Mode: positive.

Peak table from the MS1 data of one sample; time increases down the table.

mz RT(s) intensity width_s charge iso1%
366.124 612 2.4e1 7 2 29
515.290 612 1.7e1 5 - -
100.020 612 9.1e0 8 - -
731.224 612 3.7e1 7 - -
143.961 612 1.7e1 5 - -
569.191 612 1.3e1 2 - -
705.269 612 1.0e1 3 - -
573.192 612 6.1e0 4 - -
130.968 613 3.6e1 23 - -
366.132 613 2.9e1 5 - -
571.191 613 1.1e1 8 - -
156.972 613 8.1e0 5 - -
159.965 613 1.4e1 5 - -
262.210 613 8.1e0 7 - -
169.979 614 1.2e1 3 - -
112.521 614 8.1e0 5 - -
660.324 614 2.7e1 8 - -
135.117 615 6.1e0 5 - -
366.613 615 6.1e0 4 - -
139.989 616 2.7e1 12 - -
143.965 616 1.7e1 4 - -
381.237 616 2.2e1 13 - -
701.297 616 1.3e1 3 - -
102.132 616 7.1e0 2 - -
115.964 617 1.6e1 4 - -
367.631 617 1.0e1 7 - -
338.221 617 5.1e0 5 - -
139.992 618 2.7e1 15 - -
100.013 618 6.1e0 6 - -
659.303 618 4.2e1 4 - -
677.327 619 1.6e1 10 - -
128.956 619 4.0e1 7 - -
171.988 619 1.8e1 3 - -
186.956 621 4.0e1 14 - -
241.875 621 1.1e1 4 - -
165.992 621 9.1e0 5 - -
262.212 621 7.1e0 4 - -
145.960 622 8.0e0 5 - -
731.226 623 2.9e1 7 - -
111.522 623 2.2e1 37 - -
368.121 623 1.5e1 5 - -
540.272 623 1.0e1 4 - -
520.245 623 4.4e1 5 - -
186.956 624 3.5e1 9 - -
261.213 624 2.7e1 4 - -
733.235 624 1.0e1 5 - -
135.123 624 6.1e0 7 - -
515.269 624 1.0e1 6 - -
695.341 625 2.3e1 7 - -
498.264 625 2.0e1 3 - -
140.957 625 5.1e0 4 - -
293.197 625 5.1e0 4 - -
354.249 625 3.3e1 6 - -
128.954 626 3.5e1 19 - -
140.990 627 1.3e1 4 - -
137.961 627 6.1e0 8 - -
516.275 627 7.1e0 4 - -
368.128 628 2.1e1 6 - -
130.971 628 3.6e1 4 - -
617.201 628 9.1e0 5 - -
236.939 628 6.3e0 5 - -
354.256 629 3.9e1 10 - -
367.123 629 2.8e1 3 - -
169.978 629 1.5e1 11 - -
262.209 629 7.2e0 5 - -
110.022 629 3.1e1 59 - -
154.988 629 1.5e1 5 - -
660.323 630 1.3e1 4 - -
571.206 630 1.1e1 6 - -
112.962 630 1.1e1 8 - -
125.990 630 6.0e0 5 - -
335.243 630 4.7e1 9 - -
243.199 630 9.3e0 6 - -
113.018 631 1.4e1 8 - -
101.013 631 5.5e0 7 - -
367.133 631 2.9e1 4 - -
100.019 631 5.7e0 7 - -
366.131 632 1.6e1 6 - -
111.984 632 2.0e1 4 - -
497.279 633 3.7e1 6 - -
112.523 633 1.0e1 6 - -
158.000 633 1.0e1 4 - -
156.989 633 7.1e0 5 - -
521.215 633 7.1e0 5 - -
830.106 633 5.1e0 4 - -
519.293 634 5.2e1 9 - -
731.231 634 2.3e1 4 - -
139.988 634 3.8e1 15 - -
659.312 634 3.6e1 16 - -
368.130 635 1.2e1 3 - -
130.010 635 8.1e0 6 - -
145.950 635 6.1e0 5 - -
186.959 636 4.2e1 8 - -
140.995 636 1.4e1 5 - -
101.512 636 7.1e0 3 - -
141.957 637 4.1e1 6 - -
158.005 638 1.2e1 3 - -
114.969 638 1.1e1 4 - -
184.985 639 1.7e1 5 - -
157.029 640 6.1e0 4 - -
102.023 641 6.1e0 5 - -
102.091 641 6.1e0 3 - -
476.248 641 5.3e1 4 - -
519.287 641 4.2e1 4 - -
113.019 642 1.3e1 4 - -
169.977 642 1.1e1 2 - -
102.134 642 7.0e0 3 - -
110.519 642 5.1e0 8 - -
140.997 642 1.6e1 6 - -
241.879 643 1.7e1 4 - -
112.956 643 1.0e1 4 - -
114.969 643 8.7e0 7 - -
659.282 643 6.1e0 6 - -
112.521 643 1.4e1 5 - -
519.293 644 3.8e1 5 - -
100.015 644 6.8e0 4 - -
110.023 644 3.2e1 4 - -
149.029 644 5.1e0 4 - -
115.968 645 2.4e1 41 - -
617.200 645 8.1e0 3 - -
111.988 645 1.6e1 6 - -
130.004 645 7.1e0 4 - -
130.972 646 2.1e1 3 - -
159.960 646 9.1e0 4 - -
112.981 646 7.3e0 5 - -
128.952 647 3.9e1 5 - -
117.964 647 1.6e1 2 - -
165.983 647 1.0e1 7 - -
353.247 648 3.6e1 6 - -
700.299 648 1.4e1 4 - -
153.980 648 8.1e0 4 - -
139.990 648 2.9e1 11 - -
236.933 648 1.0e1 2 - -
117.937 648 5.8e0 4 - -
140.997 649 1.4e1 3 - -
102.032 649 6.1e0 6 - -
112.088 649 5.1e0 3 - -
100.019 650 1.1e1 3 - -
130.970 650 2.7e1 9 - -
156.985 650 1.0e1 5 - -
595.245 650 7.1e0 4 - -
171.154 650 6.1e0 5 - -
137.964 651 7.1e0 5 - -
143.962 651 1.5e1 3 - -
110.524 651 5.7e0 5 - -
141.960 652 4.3e1 15 - -
102.131 652 5.3e0 9 - -
258.880 652 7.1e0 4 - -
154.987 655 1.4e1 4 - -
159.965 655 1.0e1 7 - -
337.161 655 4.2e1 5 - -
140.992 655 1.7e1 5 - -
113.019 656 1.4e1 11 - -
117.960 656 1.0e1 4 - -
278.201 657 1.5e1 5 - -
360.227 657 2.2e1 4 - -
153.977 657 8.1e0 5 - -
184.981 658 2.0e1 4 - -
176.972 659 7.1e0 3 - -
505.218 660 4.5e1 4 - -
334.232 660 4.2e1 5 - -
100.513 660 3.2e1 59 - -
558.126 660 1.6e1 8 - -
338.164 660 8.1e0 5 - -
101.014 660 5.5e0 6 - -
140.962 661 1.1e1 3 - -
112.965 661 1.0e1 4 - -
561.145 661 8.1e0 5 - -
487.208 661 3.2e1 7 - -
182.978 662 1.5e1 5 - -
111.981 662 1.9e1 9 - -
338.250 662 5.1e0 3 - -
100.018 663 9.1e0 4 - -
111.989 663 1.4e1 6 - -
506.231 664 1.6e1 5 - -
139.990 664 3.7e1 15 - -
186.957 665 2.7e1 4 - -
130.971 665 2.4e1 11 - -
184.982 665 2.3e1 6 - -
479.257 665 5.6e1 8 - -
141.961 665 3.7e1 8 - -
140.998 665 1.7e1 8 - -
154.986 666 1.4e1 8 - -
561.126 667 9.1e0 8 - -
622.220 667 7.1e0 3 - -
165.983 667 7.1e0 4 - -
523.311 668 1.4e1 5 - -
542.276 668 2.5e1 6 - -
159.969 668 1.0e1 4 - -
125.969 668 7.1e0 6 - -
113.017 669 1.7e1 8 - -
101.076 669 1.2e1 8 - -
315.181 670 8.1e0 4 - -
139.993 670 3.3e1 3 - -
561.234 670 1.6e1 4 - -
278.204 671 1.3e1 4 - -
102.037 671 6.1e0 6 - -
505.223 671 2.9e1 8 - -
143.962 671 2.2e1 4 - -
186.953 671 2.0e1 5 - -
